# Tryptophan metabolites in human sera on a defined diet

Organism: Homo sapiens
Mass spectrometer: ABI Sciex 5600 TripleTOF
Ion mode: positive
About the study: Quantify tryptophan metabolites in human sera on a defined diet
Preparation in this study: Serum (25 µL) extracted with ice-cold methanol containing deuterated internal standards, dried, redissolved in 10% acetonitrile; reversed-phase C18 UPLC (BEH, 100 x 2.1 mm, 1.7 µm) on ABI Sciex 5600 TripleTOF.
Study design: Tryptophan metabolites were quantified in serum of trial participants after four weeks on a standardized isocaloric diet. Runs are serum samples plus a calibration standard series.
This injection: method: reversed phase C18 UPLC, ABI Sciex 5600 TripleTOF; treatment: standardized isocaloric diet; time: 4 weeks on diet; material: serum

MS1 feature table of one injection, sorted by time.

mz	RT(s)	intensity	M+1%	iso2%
159.979	269	3.7e2	-	-
100.965	269	3.3e2	-	-
97.108	269	3.1e2	-	-
102.100	269	3.0e2	-	-
225.280	269	2.6e2	-	-
220.206	269	2.6e2	-	-
144.116	269	2.5e2	-	-
171.119	269	2.3e2	-	-
141.084	269	1.9e2	-	-
94.073	269	1.7e2	-	-
112.057	269	1.1e2	-	-
143.949	269	8.3e1	-	-
123.128	269	3.9e1	-	-
95.092	272	5.1e2	-	-
123.054	272	8.3e1	-	-
207.160	272	5.8e1	-	-
158.133	274	5.0e2	-	-
141.104	274	4.5e2	-	-
137.108	274	1.6e2	-	-
172.114	278	1.5e2	-	-
224.150	278	1.3e2	-	-
125.072	278	1.2e2	-	-
235.193	278	1.1e2	-	-
195.140	278	9.6e1	-	-
202.165	278	7.3e1	-	-
132.014	278	5.4e1	-	-
220.135	281	3.7e2	-	-
193.103	281	3.2e2	-	-
183.122	281	2.7e2	-	-
120.091	281	2.5e2	-	-
313.177	281	2.4e2	-	-
107.093	281	1.9e2	-	-
155.093	281	1.9e2	-	-
209.136	281	1.7e2	-	-
179.126	281	1.7e2	-	-
242.160	281	1.5e2	-	-
261.161	281	1.5e2	-	-
185.134	281	1.4e2	-	-
271.292	281	1.4e2	-	-
170.132	281	1.3e2	-	-
172.059	281	1.3e2	-	-
209.964	281	1.2e2	-	-
178.140	281	1.1e2	-	-
125.976	281	1.0e2	-	-
168.119	281	9.5e1	-	-
97.072	281	9.0e1	-	-
181.950	281	8.7e1	-	-
245.919	281	8.6e1	-	-
355.148	281	7.8e1	-	-
184.904	281	7.5e1	-	-
100.941	281	7.4e1	-	-
201.096	281	7.2e1	-	-
71.934	283	2.3e2	-	-
72.942	283	2.1e2	-	-
200.095	283	9.1e1	-	-
146.072	283	6.2e1	-	-
177.966	283	6.0e1	-	-
133.942	283	6.0e1	-	-
67.028	283	4.3e1	-	-
74.943	283	3.4e1	-	-
234.008	285	2.9e2	-	-
109.076	285	2.0e2	-	-
85.035	285	2.0e2	-	-
163.956	290	1.2e2	-	-
160.981	290	5.4e1	-	-
136.937	290	5.0e1	-	-
154.101	292	7.8e1	-	-
154.980	292	5.9e1	-	-
145.114	292	4.3e1	-	-
79.005	292	4.3e1	-	-
129.081	295	2.7e2	-	-
84.050	295	1.9e2	-	-
221.139	295	1.5e2	-	-
341.132	295	1.4e2	-	-
121.075	295	1.2e2	-	-
262.885	295	1.1e2	-	-
163.127	295	7.4e1	-	-
169.102	297	5.9e2	-	-
303.917	297	7.4e1	-	-
161.985	297	6.7e1	-	-
129.984	297	5.0e1	-	-
91.512	297	3.8e1	-	-
160.111	297	3.8e1	-	-
115.974	299	6.5e2	-	-
157.982	299	6.3e2	-	-
123.091	299	6.1e2	-	-
151.091	299	6.0e2	-	-
141.972	299	5.8e2	-	-
208.964	299	5.4e2	-	-
99.976	299	5.2e2	-	-
110.069	299	5.1e2	-	-
279.126	299	4.9e2	-	-
141.000	299	4.8e2	-	-
135.957	299	4.5e2	-	-
215.148	299	4.3e2	-	-
206.110	299	4.2e2	-	-
225.280	299	3.9e2	-	-
138.068	299	3.8e2	-	-
239.115	299	3.5e2	-	-
145.967	299	3.3e2	-	-
114.100	299	3.1e2	-	-
113.043	299	3.1e2	-	-
111.091	299	3.1e2	-	-
91.062	299	2.9e2	-	-
219.197	299	2.9e2	-	-
153.142	299	2.8e2	-	-
107.960	299	2.7e2	-	-
137.109	299	2.7e2	-	-
369.397	299	2.5e2	-	-
367.344	299	2.5e2	-	-
137.075	299	2.3e2	-	-
259.139	299	2.1e2	-	-
196.932	299	2.1e2	-	-
104.018	299	2.0e2	-	-
393.341	299	1.9e2	-	-
95.093	299	1.9e2	-	-
93.077	299	1.9e2	-	-
253.204	299	1.8e2	-	-
181.102	299	1.7e2	-	-
172.996	299	1.7e2	-	-
247.918	299	1.5e2	-	-
108.054	299	1.5e2	-	-
101.971	299	1.5e2	-	-
155.097	299	1.4e2	-	-
197.934	299	1.4e2	-	-
182.980	299	1.3e2	-	-
138.000	299	1.1e2	-	-
135.129	299	1.1e2	-	-
133.041	299	1.1e2	-	-
115.096	299	1.0e2	-	-
158.170	299	8.2e1	-	-
85.001	299	6.0e1	-	-
241.130	301	1.6e2	-	-
234.119	301	1.5e2	-	-
354.359	301	1.2e2	-	-
225.983	301	1.2e2	-	-
165.106	301	1.1e2	-	-
182.101	301	9.5e1	-	-
111.054	304	3.3e2	-	-
101.068	304	2.8e2	-	-
129.066	304	2.2e2	-	-
148.053	304	1.8e2	-	-
83.055	304	1.4e2	-	-
125.997	304	5.4e1	-	-
211.118	306	1.5e2	-	-
141.080	306	1.4e2	-	-
171.097	306	1.3e2	-	-
207.123	306	1.3e2	-	-
202.128	306	9.0e1	-	-
170.134	306	8.0e1	-	-
177.073	306	7.6e1	-	-
113.070	306	7.4e1	-	-
97.961	306	7.0e1	-	-
166.102	308	5.9e2	-	-
167.102	308	3.9e2	-	-
271.295	308	8.2e1	-	-
221.175	308	7.8e1	-	-
161.112	308	5.0e1	-	-
139.089	311	4.1e2	-	-
156.117	311	3.7e2	-	-
138.992	311	9.2e1	-	-
99.957	311	8.4e1	-	-
384.342	313	7.6e1	-	-
70.996	313	7.0e1	-	-
119.096	315	3.1e2	-	-
94.973	315	1.9e2	-	-
143.047	315	1.5e2	-	-
113.143	315	1.4e2	-	-
216.149	315	1.2e2	-	-
225.135	318	2.2e2	-	-
116.986	318	8.6e1	-	-
103.964	318	6.7e1	-	-
192.086	318	5.6e1	-	-
56.015	318	4.5e1	-	-
149.037	320	5.5e2	-	-
173.096	320	3.4e2	-	-
157.098	320	3.1e2	-	-
197.105	320	3.0e2	-	-
172.115	320	2.6e2	-	-
265.133	320	2.6e2	-	-
141.001	320	2.3e2	-	-
98.991	320	2.1e2	-	-
125.997	320	1.7e2	-	-
100.084	320	1.5e2	-	-
150.141	320	1.4e2	-	-
392.333	320	1.4e2	-	-
217.883	320	1.3e2	-	-
107.057	320	1.3e2	-	-
223.088	320	1.2e2	-	-
129.981	320	1.1e2	-	-
184.904	320	1.1e2	-	-
125.074	320	1.1e2	-	-
90.954	320	9.5e1	-	-
168.120	320	8.6e1	-	-
155.017	320	8.2e1	-	-
91.511	320	7.1e1	-	-
105.964	320	6.8e1	-	-
81.076	322	4.1e2	-	-
283.147	322	3.6e2	-	-
267.210	322	2.4e2	-	-
167.086	322	1.9e2	-	-
145.063	322	1.7e2	-	-
128.081	322	9.4e1	-	-
121.076	322	7.0e1	-	-
85.035	322	5.2e1	-	-
94.073	324	1.5e2	-	-
161.027	327	1.3e2	-	-
171.098	327	1.1e2	-	-
355.152	327	9.8e1	-	-
239.262	327	7.3e1	-	-
243.910	327	7.2e1	-	-
64.002	327	6.0e1	-	-
113.069	327	5.8e1	-	-
230.127	327	5.8e1	-	-
108.053	327	5.4e1	-	-
145.943	329	6.0e2	-	-
159.978	329	4.2e2	-	-
97.974	329	4.2e2	-	-
213.132	329	4.2e2	-	-
166.102	329	3.3e2	-	-
313.183	329	3.0e2	-	-
203.074	329	2.9e2	-	-
187.079	329	2.9e2	-	-
195.120	329	2.2e2	-	-
163.092	329	2.1e2	-	-
175.993	329	2.1e2	-	-
234.117	329	2.0e2	-	-
130.098	329	2.0e2	-	-
140.002	329	1.9e2	-	-
351.344	329	1.9e2	-	-
413.313	329	1.8e2	-	-
138.067	329	1.8e2	-	-
128.117	329	1.6e2	-	-
177.108	329	1.6e2	-	-
279.191	329	1.5e2	-	-
158.017	329	1.5e2	-	-
191.126	329	1.5e2	-	-
218.950	329	1.5e2	-	-
96.052	329	1.4e2	-	-
108.090	329	1.3e2	-	-
135.056	329	1.3e2	-	-
202.128	329	1.3e2	-	-
160.978	329	1.3e2	-	-
133.941	329	1.2e2	-	-
261.138	329	1.2e2	-	-
87.951	329	1.1e2	-	-
86.102	329	1.1e2	-	-
113.044	329	9.1e1	-	-
158.097	329	9.0e1	-	-
146.073	329	7.8e1	-	-
104.079	329	7.3e1	-	-
138.000	329	5.0e1	-	-
211.166	331	4.9e2	-	-
56.968	331	1.7e2	-	-
83.055	331	7.3e1	-	-
109.110	334	4.5e2	-	-
79.060	334	2.7e2	-	-
263.178	334	2.4e2	-	-
140.082	334	2.3e2	-	-
100.120	334	1.8e2	-	-
111.090	334	1.8e2	-	-
83.091	334	1.8e2	-	-
235.194	334	1.6e2	-	-
93.077	334	1.5e2	-	-
221.139	334	1.4e2	-	-
101.972	334	1.2e2	-	-
134.072	334	1.1e2	-	-
77.044	334	1.0e2	-	-
127.087	334	1.0e2	-	-
191.955	334	9.0e1	-	-
280.130	334	8.7e1	-	-
115.062	334	8.4e1	-	-
124.051	334	5.8e1	-	-
149.073	336	9.5e1	-	-
269.167	336	7.0e1	-	-
179.086	336	6.5e1	-	-
102.962	336	4.5e1	-	-
262.888	338	7.7e1	-	-
147.057	338	6.8e1	-	-
153.142	341	6.2e1	-	-
125.976	341	6.1e1	-	-
213.133	343	3.9e2	-	-
259.181	343	2.0e2	-	-
193.142	343	1.6e2	-	-
229.166	343	1.5e2	-	-
180.123	343	1.2e2	-	-
209.139	343	1.1e2	-	-
196.932	343	9.2e1	-	-
279.187	343	7.9e1	-	-
154.982	343	6.9e1	-	-
172.008	343	6.4e1	-	-
221.177	343	5.9e1	-	-
314.189	343	4.6e1	-	-
182.103	343	4.6e1	-	-
109.038	343	3.8e1	-	-
271.146	345	3.7e2	-	-
231.147	345	2.4e2	-	-
139.124	347	2.0e2	-	-
355.149	347	1.3e2	-	-
110.018	347	1.2e2	-	-
163.126	347	8.6e1	-	-
97.960	347	7.1e1	-	-
139.976	347	5.3e1	-	-
221.141	347	4.7e1	-	-
61.043	350	3.0e2	-	-
55.937	350	2.2e2	-	-
333.228	352	6.5e2	-	-
126.976	352	6.2e2	-	-
123.091	352	4.1e2	-	-
190.952	352	3.5e2	-	-
169.102	352	3.4e2	-	-
384.342	352	2.1e2	-	-
211.118	352	1.9e2	-	-
221.105	352	1.6e2	-	-
131.128	352	1.5e2	-	-
181.140	352	1.4e2	-	-
115.949	352	1.3e2	-	-
146.946	352	9.5e1	-	-
188.075	352	7.2e1	-	-
199.118	354	1.3e2	-	-
72.086	354	5.1e1	-	-
111.090	359	6.3e2	-	-
83.091	359	4.4e2	-	-
166.102	359	2.8e2	-	-
139.088	359	2.7e2	-	-
341.131	359	1.3e2	-	-
383.339	359	1.2e2	-	-
273.161	359	8.3e1	-	-
243.081	361	2.1e2	-	-
120.092	361	1.6e2	-	-
85.071	361	1.2e2	-	-
197.101	361	9.6e1	-	-
79.060	361	8.2e1	-	-
162.014	361	7.2e1	-	-
127.123	364	4.8e2	-	-
95.093	364	4.4e2	-	-
91.061	364	4.3e2	-	-
225.068	364	3.1e2	-	-
81.076	364	3.0e2	-	-
191.127	364	3.0e2	-	-
217.213	364	2.5e2	-	-
105.553	364	2.3e2	-	-
210.108	364	2.0e2	-	-
93.077	364	1.9e2	-	-
154.138	364	1.4e2	-	-
347.206	364	1.2e2	-	-
158.132	364	1.1e2	-	-
141.105	364	1.1e2	-	-
74.065	364	9.3e1	-	-
105.078	364	5.9e1	-	-
251.157	364	5.3e1	-	-
101.067	364	5.2e1	-	-
84.952	364	3.2e1	-	-
256.114	366	4.2e2	-	-
179.125	366	4.1e2	-	-
255.147	366	3.3e2	-	-
151.126	366	1.7e2	-	-
225.983	366	1.4e2	-	-
107.094	366	1.3e2	-	-
336.167	366	1.2e2	-	-
223.123	366	1.1e2	-	-
133.113	366	1.1e2	-	-
270.309	366	9.7e1	-	-
174.094	366	9.6e1	-	-
207.123	366	9.5e1	-	-
128.081	366	9.0e1	-	-
258.916	366	8.9e1	-	-
85.035	366	8.0e1	-	-
115.098	366	7.8e1	-	-
118.949	366	7.8e1	-	-
221.212	366	7.7e1	-	-
143.947	366	6.7e1	-	-
98.067	366	6.2e1	-	-
135.129	366	6.1e1	-	-
209.964	368	8.5e1	-	-
116.984	368	6.9e1	-	-
133.941	368	6.4e1	-	-
399.203	370	5.5e2	-	-
218.046	370	5.2e2	-	-
381.322	370	4.2e2	-	-
220.136	370	4.1e2	-	-
122.107	370	4.0e2	-	-
129.080	370	4.0e2	-	-
254.165	370	3.9e2	-	-
117.969	370	3.3e2	-	-
183.119	370	3.3e2	-	-
234.117	370	3.0e2	-	-
313.183	370	3.0e2	-	-
187.080	370	2.9e2	-	-
156.980	370	2.7e2	-	-
153.073	370	2.6e2	-	-
137.074	370	2.6e2	-	-
301.188	370	2.5e2	-	-
371.145	370	2.5e2	-	-
145.968	370	2.4e2	-	-
145.063	370	2.4e2	-	-
185.136	370	2.3e2	-	-
115.085	370	2.2e2	-	-
138.067	370	1.9e2	-	-
97.072	370	1.8e2	-	-
